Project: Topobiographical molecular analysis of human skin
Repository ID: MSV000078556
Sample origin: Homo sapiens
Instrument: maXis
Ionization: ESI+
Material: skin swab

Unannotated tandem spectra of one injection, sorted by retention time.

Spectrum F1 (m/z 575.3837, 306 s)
strong (>30%): 227.128 369.227 387.238 388.241 415.233 539.321 557.333 558.335
medium (5-30%): 125.096 171.103 228.130 245.137 261.109 337.103 338.108 365.136 370.229 540.323

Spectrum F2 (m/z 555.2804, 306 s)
strong (>30%): 107.084 131.085 173.090 191.144 227.129 227.162 245.132 293.207 337.105 349.240 360.220 369.223 455.264 495.220 521.321 537.343 539.326 553.321

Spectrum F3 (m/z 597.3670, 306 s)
strong (>30%): 227.131 595.346
medium (5-30%): 107.087 108.049 125.095 141.093 146.098 190.131 239.174 245.142 313.131 354.249 365.140 387.234 409.246 590.879 595.275 595.839

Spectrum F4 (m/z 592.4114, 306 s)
strong (>30%): 125.098 227.128 369.225 387.237 415.231 539.324 557.333 575.346
medium (5-30%): 97.101 153.088 245.138 367.246 388.241 397.226 540.332 555.347 558.335 576.351

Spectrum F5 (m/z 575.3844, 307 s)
strong (>30%): 227.127 369.227 387.237 415.233 539.320 557.332
medium (5-30%): 125.096 143.106 228.135 245.138 337.107 365.138 388.242 397.225 399.236 416.240 540.320 558.338

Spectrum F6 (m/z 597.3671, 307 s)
strong (>30%): 595.345
medium (5-30%): 105.041 109.097 163.074 173.072 201.128 205.095 207.102 223.119 227.124 247.060 333.190 367.696 388.234 560.368 594.316 594.873 595.538

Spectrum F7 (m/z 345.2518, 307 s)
strong (>30%): 105.033 163.076
medium (5-30%): 99.080 107.045 111.045 123.114 129.056 161.098 164.079 181.165 189.053 195.120 201.149 214.130 240.232 251.237 280.270 283.163

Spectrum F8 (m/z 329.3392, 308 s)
strong (>30%): 149.060 268.263
medium (5-30%): 105.032 269.268 286.283
weak (<5%): 123.042 127.118 145.020 150.066 163.084 172.988 261.214 270.275 273.143 277.219 279.236 294.285 319.176

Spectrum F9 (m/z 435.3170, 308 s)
strong (>30%): 107.084 115.039 121.038 141.117 147.117 151.076 209.115 215.083 222.055 243.154 245.148 283.036 306.158 312.666 403.192 417.278 433.257 433.267

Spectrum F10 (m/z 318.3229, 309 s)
strong (>30%): 282.279 300.291 316.321
medium (5-30%): 105.032 109.101 149.059 163.021 184.202 207.165 220.106 221.075 228.055 252.262 261.082 280.240 283.285 301.297 316.280

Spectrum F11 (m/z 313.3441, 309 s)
strong (>30%): 105.033 149.060 268.261
medium (5-30%): 93.073 109.104 111.119 117.076 123.118 139.112 150.061 175.013 189.126 233.097 243.104 263.058 268.090 287.152 294.280

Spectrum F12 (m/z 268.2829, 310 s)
strong (>30%): 95.086 135.077 151.057 153.087 160.048 169.044 178.056 205.069 209.089 214.075 227.089 227.219 228.134 233.155 233.212 236.091 245.092 251.196

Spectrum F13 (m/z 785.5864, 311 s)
strong (>30%): 268.262 371.328
medium (5-30%): 119.083 211.202 269.265 372.328 437.190
weak (<5%): 95.045 101.073 131.085 150.095 324.082 367.210 373.327 415.222 439.198 584.719 783.393

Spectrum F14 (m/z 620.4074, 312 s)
strong (>30%): 227.128 397.224 415.232 567.314 585.324
medium (5-30%): 97.102 107.086 125.096 153.090 171.102 228.132 337.105 398.221 416.236 417.232 568.317 586.331 603.340

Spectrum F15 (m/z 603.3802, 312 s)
strong (>30%): 227.127 397.220 415.232 567.317 585.328
medium (5-30%): 125.096 261.109 365.136 366.136 398.222 401.213 416.236 417.238 429.246 549.306 568.317 586.330 587.333

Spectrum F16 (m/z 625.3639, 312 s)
strong (>30%): 125.094 211.094 337.105 337.225 623.291
medium (5-30%): 125.923 153.028 188.992 209.044 261.181 267.156 335.216 415.234 416.242 489.281 529.383 587.592 623.393

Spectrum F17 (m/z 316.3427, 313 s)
strong (>30%): 149.061
medium (5-30%): 105.033 106.036 150.060 151.113 155.109 167.033 177.089 205.024 211.109 224.080 228.004 247.166 273.057 276.144 282.247 297.233 314.327

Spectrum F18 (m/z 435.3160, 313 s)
strong (>30%): 93.044 417.275 419.285 433.259
medium (5-30%): 91.056 111.048 119.083 120.087 121.039 135.119 147.006 152.116 201.027 263.161 269.149 276.118 315.178 317.138

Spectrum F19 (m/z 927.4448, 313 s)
strong (>30%): 131.084 143.085 157.103 195.113 205.105 247.148 253.119 265.155 305.193 309.172 507.234 923.010 923.426 924.021 924.434
medium (5-30%): 145.104 193.104 924.554

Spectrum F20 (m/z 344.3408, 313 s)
strong (>30%): 163.075 308.294 309.298
medium (5-30%): 105.033 164.080 165.082 225.220 242.248 278.286 326.310
weak (<5%): 106.036 123.067 231.095 276.271 291.268 296.294 306.283 325.201

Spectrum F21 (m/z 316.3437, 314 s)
strong (>30%): 105.032 149.060
medium (5-30%): 106.033 106.089 131.971 141.017 144.988 146.101 149.104 150.063 163.072 181.128 259.167 261.225 279.192 279.229 282.214 290.100

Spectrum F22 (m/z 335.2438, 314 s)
strong (>30%): 105.031 141.128 149.059 150.062 153.094 155.145 157.013 207.162 213.162 225.045 227.123 241.078 263.090 275.206 321.182 324.178 328.124 333.201

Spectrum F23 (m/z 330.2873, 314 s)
strong (>30%): 105.034 149.060
medium (5-30%): 133.100 139.112 150.064 155.104 173.120 177.126 209.150 268.267 275.138 277.214 279.234 280.240 293.206 295.226 311.700 313.241

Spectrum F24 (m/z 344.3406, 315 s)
strong (>30%): 105.033 163.076 308.296
medium (5-30%): 164.080 209.115 225.219 278.286 306.276 309.299 326.309
weak (<5%): 179.105 189.103 200.036 215.122 270.158 290.280 310.217 327.304

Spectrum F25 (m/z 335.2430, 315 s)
strong (>30%): 105.032 109.100 121.100 149.060 150.064 155.113 183.100 221.106 227.129 236.149 259.206 293.122 297.183 301.204 311.146 313.134 317.190 333.202

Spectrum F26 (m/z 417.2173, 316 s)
strong (>30%): 119.086
medium (5-30%): 135.079 151.104 171.108 179.140 187.119 197.080 213.121 235.065 249.981 295.045 296.142 297.180 320.174 341.126 381.236 415.245 415.289

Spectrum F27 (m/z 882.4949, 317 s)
strong (>30%): 155.070 217.107 865.406
medium (5-30%): 111.045 115.056 127.073 154.082 170.100 173.080 199.094 234.118 261.136 389.176 433.205 452.184 549.332 866.417 867.406

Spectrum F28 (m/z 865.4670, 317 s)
strong (>30%): 155.070
medium (5-30%): 105.067 111.044 147.081 148.119 151.069 156.074 173.076 175.077 193.128 199.089 217.105 297.142 299.063 483.682 674.804 785.313 863.493

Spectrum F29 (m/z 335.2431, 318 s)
strong (>30%): 105.035 106.037 112.992 149.060 150.062 159.115 179.102 191.141 217.011 221.119 233.100 290.176 294.141 317.207 333.204 333.252
medium (5-30%): 193.032 195.106

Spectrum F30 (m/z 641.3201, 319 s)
strong (>30%): 105.072 119.087 129.070 143.087 149.061 150.103 173.134 199.146 282.278 300.293 301.295 309.178 316.669 337.113 362.703 440.226 442.227 637.357

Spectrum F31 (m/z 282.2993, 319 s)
strong (>30%): 95.086 99.046 125.130 149.134 151.079 151.110 152.045 154.080 163.140 177.965 217.073 247.266 252.270 256.136 264.214 265.210 271.155 279.106

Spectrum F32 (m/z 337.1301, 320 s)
strong (>30%): 335.218
medium (5-30%): 105.035 121.096 130.082 149.063 167.103 175.105 179.087 197.083 197.795 205.107 209.115 247.141 256.155 260.186 273.222 317.151 319.153

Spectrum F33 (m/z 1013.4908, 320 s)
strong (>30%): 105.071 117.074 193.099 195.113 206.116 217.099 218.117 323.177 331.205 391.229 451.253 533.253 593.279 653.287 654.301 773.343 1010.479 1011.471

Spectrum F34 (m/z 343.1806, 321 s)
strong (>30%): 105.034 163.076
medium (5-30%): 91.056 106.033 125.097 135.047 163.120 164.078 171.099 187.125 189.115 205.203 209.120 234.054 289.173 307.194 325.204 341.266

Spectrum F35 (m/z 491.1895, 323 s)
strong (>30%): 334.097
medium (5-30%): 105.034 149.060 335.100 371.080 475.107
weak (<5%): 249.043 267.054 336.093 389.091 476.109

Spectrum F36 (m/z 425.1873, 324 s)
strong (>30%): 105.031 107.041 125.066 135.117 149.061 171.105 204.140 209.125 247.004 256.110 270.148 273.021 306.015 309.227 342.096 396.318 409.258 423.280

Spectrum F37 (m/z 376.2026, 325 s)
strong (>30%): 149.060
medium (5-30%): 105.034 150.062
weak (<5%): 337.107

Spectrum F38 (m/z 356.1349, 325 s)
strong (>30%): 149.060
medium (5-30%): 105.032 163.075
weak (<5%): 104.878 149.091 150.064 189.072 254.934 285.033 291.199 295.162 331.153 336.708 338.045 339.186 353.239 354.090 354.232

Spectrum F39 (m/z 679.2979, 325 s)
strong (>30%): 337.106 365.136
medium (5-30%): 338.110 366.140
weak (<5%): 130.076 149.064 187.122 209.132 215.080 337.161 339.107 351.117 367.146 426.268 455.198 495.290 515.198 677.419

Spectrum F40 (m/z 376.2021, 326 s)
strong (>30%): 105.034 149.060
medium (5-30%): 150.063
weak (<5%): 92.057 104.030 106.041 133.101 148.846 151.063 161.130 236.094 249.157 264.156 267.160 337.101 339.204 367.155 374.202

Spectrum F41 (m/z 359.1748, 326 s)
strong (>30%): 105.034 149.061 163.076
medium (5-30%): 121.104 150.064 164.078
weak (<5%): 86.059 106.038 125.099 141.161 149.089 187.073 201.168 210.123 225.140 235.141 261.220 343.112

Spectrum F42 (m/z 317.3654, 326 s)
strong (>30%): 149.060
medium (5-30%): 105.034 150.063
weak (<5%): 106.037 111.114 137.129 149.132 155.138 245.222 263.236 279.230 281.249

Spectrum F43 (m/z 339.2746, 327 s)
strong (>30%): 337.104
weak (<5%): 337.200 337.232

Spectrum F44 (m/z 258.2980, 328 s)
strong (>30%): 95.084 99.081 105.032 107.088 117.092 125.096 163.076 165.091 171.102 177.165 189.110 203.172 225.185 240.272 256.264
medium (5-30%): 109.103 136.080 155.143

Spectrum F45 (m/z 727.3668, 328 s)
strong (>30%): 105.070 117.071 118.072 119.087 129.069 130.076 157.106 225.161 285.184 337.105 351.182 564.252
medium (5-30%): 149.135 175.976 181.104 427.225 443.289 469.248

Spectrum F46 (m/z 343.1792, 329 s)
strong (>30%): 105.033 163.076
medium (5-30%): 164.080 282.280
weak (<5%): 109.085 143.970 161.135 172.108 183.108 192.121 198.181 231.204 251.202 255.230 283.304 309.208 317.172 327.307

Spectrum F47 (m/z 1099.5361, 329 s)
strong (>30%): 119.085 225.127 233.138 263.144 337.102 417.244 418.254 499.239 619.293 679.312 739.332 740.332 859.375 860.377 979.406 980.424 1095.520 1097.501

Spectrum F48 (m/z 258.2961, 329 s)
strong (>30%): 105.033 106.040 109.099 125.104 143.104 156.140 163.075 164.077 240.266 242.132
medium (5-30%): 95.053 141.093 192.096 198.125 209.040 219.140 220.218 256.266

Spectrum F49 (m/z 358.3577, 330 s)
strong (>30%): 105.033 163.075
medium (5-30%): 106.038 164.078 322.310
weak (<5%): 135.114 184.139 207.104 209.164 233.121 239.232 261.218 278.227 292.319 300.288 301.290 313.092 341.177

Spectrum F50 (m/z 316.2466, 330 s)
strong (>30%): 105.034 149.060
medium (5-30%): 106.036 150.062 296.290
weak (<5%): 123.079 131.081 140.110 141.093 157.105 165.084 171.139 179.180 214.092 217.049 217.196 279.238 280.267

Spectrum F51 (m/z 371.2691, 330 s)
strong (>30%): 171.101 189.110 227.126
medium (5-30%): 95.088 97.109 111.079 119.080 125.100 129.053 149.059 153.088 175.099 259.059 283.160 320.235 336.230 352.257 353.228

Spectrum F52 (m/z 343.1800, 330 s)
strong (>30%): 105.033 163.076
medium (5-30%): 106.038 164.080
weak (<5%): 105.071 109.102 119.085 146.005 177.165 225.122 229.080 241.121 251.001 279.252 291.187 321.143 323.188 325.171

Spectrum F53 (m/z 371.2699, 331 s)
strong (>30%): 125.096 127.113 171.102 173.117 189.111 227.127 228.131 369.262
medium (5-30%): 109.099 115.081 138.128 143.105 180.112 197.122 268.262 270.969 337.237 353.229

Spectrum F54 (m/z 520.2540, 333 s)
strong (>30%): 149.058 293.102
medium (5-30%): 99.044 105.032 143.105 150.064 163.074 184.072 190.125 193.085 194.087 264.179 294.103 337.123 338.129 360.276 415.301 499.333

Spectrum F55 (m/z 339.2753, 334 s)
strong (>30%): 337.105
medium (5-30%): 105.033 163.076 337.233
weak (<5%): 95.049 150.969 154.930 159.052 159.966 205.127 227.057 267.049 277.226 280.200 281.161 283.096 299.168 307.840

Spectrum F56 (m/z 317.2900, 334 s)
strong (>30%): 105.034 149.060
medium (5-30%): 106.036 111.116 125.133 141.127 147.115 150.062 155.143 156.152 165.126 169.119 179.143 245.228 253.250 263.236 281.246 299.260

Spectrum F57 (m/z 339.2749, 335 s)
strong (>30%): 337.104
medium (5-30%): 212.089 337.239
weak (<5%): 92.057 163.082 175.107 205.132 233.121 258.141 265.216 289.231 292.091 305.219 313.215 317.104 317.177 323.118 337.003

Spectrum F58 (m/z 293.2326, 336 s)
strong (>30%): 95.049 139.039 149.098 151.114 163.117 170.117 171.112 223.135 224.141 247.168 249.218 257.190 275.199 277.180 277.214 278.219 291.191
medium (5-30%): 96.093

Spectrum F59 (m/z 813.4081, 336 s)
strong (>30%): 105.067 115.053 117.070 119.085 133.102 145.099 157.104 169.100 251.177 343.200 351.194 373.229 433.244 513.242 573.272 633.281 693.299 732.367

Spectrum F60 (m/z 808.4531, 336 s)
strong (>30%): 119.086 251.180 431.239 491.259 551.283 731.349 732.347 733.355
medium (5-30%): 145.101 147.114 165.072 169.099 181.102 223.145 353.192 468.318 535.348 671.329

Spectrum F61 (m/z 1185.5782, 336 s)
strong (>30%): 197.130 229.116 765.354 766.354 885.391 945.402 946.413 1005.439 1006.437 1065.450 1066.456 1125.466 1127.460 1180.537 1181.523 1182.540
medium (5-30%): 443.282 825.364

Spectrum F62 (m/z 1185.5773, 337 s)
strong (>30%): 195.118 204.100 247.149 443.252 563.302 624.313 705.330 825.364 885.388 945.406 946.410 1005.426 1006.437 1065.455 1066.447 1125.471 1126.484 1181.535

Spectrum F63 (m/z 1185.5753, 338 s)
strong (>30%): 131.087 143.085 349.208 563.301 825.361 885.390 945.415 946.415 1005.430 1065.442 1125.479 1126.468 1182.539 1183.565
medium (5-30%): 129.071 887.389 1006.415 1044.458

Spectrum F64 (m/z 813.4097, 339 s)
strong (>30%): 119.093 131.084 145.102 147.114 171.128 183.116 197.133 235.124 236.182 254.985 311.200 382.151 406.275 453.217 463.036 514.240 571.658 811.330

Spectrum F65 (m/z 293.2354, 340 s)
strong (>30%): 107.082 109.106 110.009 121.065 154.097 163.140 170.118 190.167 202.142 233.085 239.060 241.158 247.207 254.103 269.087 275.204 277.213 291.191

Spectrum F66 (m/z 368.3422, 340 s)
strong (>30%): 366.140
medium (5-30%): 106.087 125.093 135.082 151.098 167.106 194.127 227.161 233.115 233.143 262.114 277.214 307.265 308.264 325.149 339.153 357.207 365.133

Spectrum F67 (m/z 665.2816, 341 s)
strong (>30%): 351.121
medium (5-30%): 177.110 199.025 235.165 275.204 337.102 338.107 352.124 365.138 366.134 415.285 456.280 505.349 516.263 662.349 663.337 663.385 663.432

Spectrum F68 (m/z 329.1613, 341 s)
strong (>30%): 105.035 149.059 163.075
medium (5-30%): 91.054 109.062 119.049 145.107 155.004 157.100 164.078 194.995 213.128 218.149 265.265 266.221 269.041 293.204 313.251

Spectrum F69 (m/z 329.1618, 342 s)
strong (>30%): 119.047 149.059 163.075
medium (5-30%): 91.053 93.067 105.034 126.030 144.060 151.113 162.985 164.078 165.078 171.084 187.035 288.926 327.178 327.259 327.334

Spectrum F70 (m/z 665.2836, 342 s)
strong (>30%): 337.106 351.120
medium (5-30%): 105.030 163.072 221.149 225.143 273.139 302.177 335.216 338.108 352.126 353.128 365.132 384.716 453.198 648.351 662.366
weak (<5%): 381.712

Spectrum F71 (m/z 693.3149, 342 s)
strong (>30%): 351.121 352.122 365.137
medium (5-30%): 173.129 221.143 260.189 366.142 420.088 483.314 596.406 639.407 691.403
weak (<5%): 125.057 190.054 207.069 209.132 365.260 652.234

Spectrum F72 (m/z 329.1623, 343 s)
strong (>30%): 105.033 119.049 149.059 163.075
medium (5-30%): 91.054 98.924 120.052 137.098 150.061 153.136 164.077 191.114 195.136 272.219 279.230 293.212 295.222 310.164

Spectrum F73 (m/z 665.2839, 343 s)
strong (>30%): 337.105 351.120
medium (5-30%): 335.192 338.106 339.096 352.123 353.126 662.388 663.329 663.425
weak (<5%): 125.066 127.082 324.128 481.349 500.426 554.733 610.407 661.383

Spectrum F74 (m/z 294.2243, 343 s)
strong (>30%): 93.069 97.064 105.069 111.123 135.122 137.025 153.126 165.165 167.139 191.147 195.101 207.136 219.167 231.077 231.173 263.200 275.204 279.237
